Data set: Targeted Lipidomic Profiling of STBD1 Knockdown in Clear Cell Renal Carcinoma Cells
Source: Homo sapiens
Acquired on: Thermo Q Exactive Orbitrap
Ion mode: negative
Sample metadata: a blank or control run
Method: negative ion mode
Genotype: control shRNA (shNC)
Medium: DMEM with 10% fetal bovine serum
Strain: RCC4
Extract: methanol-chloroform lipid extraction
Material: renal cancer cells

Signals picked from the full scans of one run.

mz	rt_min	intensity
804.5773	14.05	2.4e4
522.9147	14.05	2.1e4
854.8302	14.05	2.0e4
390.8920	14.05	1.9e4
565.8352	14.05	1.9e4
219.0873	14.05	1.7e4
314.2422	14.05	1.7e4
647.4665	14.08	6.1e4
806.6196	14.08	6.0e4
964.6234	14.08	5.1e4
254.9169	14.08	3.6e4
511.8533	14.08	3.1e4
824.7700	14.08	2.5e4
566.9025	14.08	2.4e4
227.1650	14.08	2.2e4
575.8640	14.08	2.1e4
438.8746	14.08	2.0e4
256.7769	14.08	1.6e4
372.9022	14.08	1.5e4
918.8070	14.08	1.5e4
530.8682	14.08	1.4e4
259.8159	14.08	1.2e4
833.7956	14.11	4.0e4
772.8032	14.11	3.0e4
1465.9733	14.11	2.2e4
576.8649	14.11	1.6e4
352.9116	14.11	1.3e4
642.8377	14.14	1.3e4
948.7771	14.16	1.0e4
216.7804	14.16	9.9e3
673.8758	14.19	1.9e4
248.9837	14.22	2.6e4
589.9015	14.24	1.8e4
463.8965	14.24	1.0e4
304.9146	14.27	1.4e4
598.8564	14.27	1.1e4
722.6682	14.33	7.9e4
712.6394	14.33	7.6e4
739.6582	14.33	3.8e4
836.6457	14.33	3.2e4
825.7658	14.33	1.3e4
982.7916	14.35	4.2e4
393.8941	14.35	1.3e4
886.7367	14.38	6.6e4
876.7080	14.38	4.1e4
698.6236	14.38	3.5e4
634.8901	14.38	1.8e4
740.8476	14.38	1.6e4
556.8759	14.38	1.5e4
327.2544	14.38	1.4e4
644.8519	14.38	1.2e4
752.7474	14.38	1.0e4
986.7945	14.38	9.7e3
764.6391	14.41	5.5e4
332.9223	14.41	1.5e4
440.8902	14.41	1.3e4
756.6644	14.41	1.3e4
390.9024	14.41	1.3e4
564.8207	14.41	1.2e4
908.7773	14.41	1.0e4
637.8357	14.41	1.0e4
600.8541	14.41	9.9e3
248.9867	14.44	2.8e4
1009.8128	14.44	2.8e4
980.7701	14.44	2.4e4
998.7792	14.44	2.1e4
289.1298	14.44	1.3e4
788.5452	14.44	1.3e4
799.8209	14.44	1.2e4
720.7912	14.44	1.2e4
395.9089	14.44	1.1e4
574.8496	14.46	1.8e4
322.9047	14.46	1.5e4
692.8534	14.46	1.4e4
757.6678	14.46	1.4e4
508.8774	14.46	1.2e4
579.8408	14.46	1.1e4
298.2473	14.46	1.0e4
740.6782	14.49	2.3e4
271.1555	14.49	1.1e4
522.8372	14.49	1.0e4
730.8207	14.52	1.6e4
207.0662	14.52	1.2e4
898.7487	14.52	9.8e3
725.6424	14.55	4.3e4
822.6293	14.55	3.8e4
760.6598	14.55	2.1e4
738.6633	14.57	2.5e4
597.8572	14.57	1.3e4
303.1453	14.57	9.8e3
599.8716	14.63	1.1e4
325.9068	14.66	1.1e4
380.8632	14.66	1.1e4
404.8825	14.66	9.6e3
496.8333	14.68	1.2e4
315.8779	14.68	9.6e3
663.8474	14.74	1.8e4
674.4856	14.74	1.4e4
1039.7968	14.76	1.7e4
420.8975	14.76	1.5e4
